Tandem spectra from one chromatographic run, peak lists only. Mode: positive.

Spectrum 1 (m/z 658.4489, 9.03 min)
99.079=4
108.086=5
115.074=4
117.092=8
137.108=6
157.125=4
166.126=3
175.133=6
215.150=3
233.174=4
273.185=2
389.251=2
621.423=2
658.445=100

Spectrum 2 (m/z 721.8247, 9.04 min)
101.096=5
108.087=9
115.075=9
117.091=9
137.107=7
157.122=4
166.128=4
175.132=9
195.149=4
233.169=5
719.470=5
719.832=6
720.170=5
721.818=100

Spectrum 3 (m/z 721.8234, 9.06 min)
99.081=6
108.085=4
115.076=4
117.090=8
137.108=6
157.123=4
175.132=8
215.147=3
667.435=3
718.501=3
719.498=4
719.831=6
720.159=4
721.819=100

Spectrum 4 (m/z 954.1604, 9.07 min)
99.079=2
101.098=2
117.090=5
175.135=2
233.173=2
679.469=2
901.617=3
950.706=2
951.183=3
951.674=3
952.140=2
952.184=2
952.654=16
954.159=100

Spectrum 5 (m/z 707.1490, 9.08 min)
81.032=3
87.046=4
108.087=8
115.074=3
117.090=10
157.119=4
166.127=6
175.131=7
215.150=4
233.174=5
704.486=5
705.155=6
705.489=9
707.144=100

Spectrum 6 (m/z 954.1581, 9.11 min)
87.044=1
115.073=1
117.089=1
175.134=3
233.175=2
291.215=1
563.372=1
679.453=1
795.543=1
951.181=3
951.682=3
952.179=3
952.643=12
954.158=100

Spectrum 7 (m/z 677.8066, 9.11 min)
99.080=59
101.098=32
108.086=34
117.091=76
137.106=42
166.130=42
175.134=100
195.148=28
215.151=42
243.163=27
447.284=34
673.792=30
674.125=36
675.453=47

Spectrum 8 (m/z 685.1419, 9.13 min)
87.045=22
99.080=24
115.077=31
117.091=100
166.128=24
175.133=63
233.173=32
628.761=29
629.091=30
629.429=24
682.122=46
682.448=49
682.789=25
683.472=47

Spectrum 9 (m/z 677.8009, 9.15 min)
99.080=56
108.086=100
115.075=55
117.091=79
137.108=53
157.126=30
166.127=42
175.133=88
195.147=45
215.148=50
233.175=42
273.189=29
291.217=26
389.250=32

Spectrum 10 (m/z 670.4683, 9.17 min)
101.095=34
108.085=52
115.076=54
117.092=100
175.132=77
233.173=41
281.856=35
301.202=31
331.209=30
389.259=41
438.286=33
667.436=64
667.779=76
668.110=43

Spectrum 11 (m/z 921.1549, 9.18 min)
117.091=82
175.133=58
215.145=77
273.188=71
302.207=64
389.251=61
447.295=80
505.331=62
563.375=76
621.418=92
679.456=99
737.498=100
795.539=78
917.124=72

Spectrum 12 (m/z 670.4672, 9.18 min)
81.032=34
115.075=47
117.090=100
175.132=79
186.125=34
233.176=41
371.245=29
380.248=31
395.250=35
453.295=27
667.449=86
667.778=61
668.114=70
668.442=31
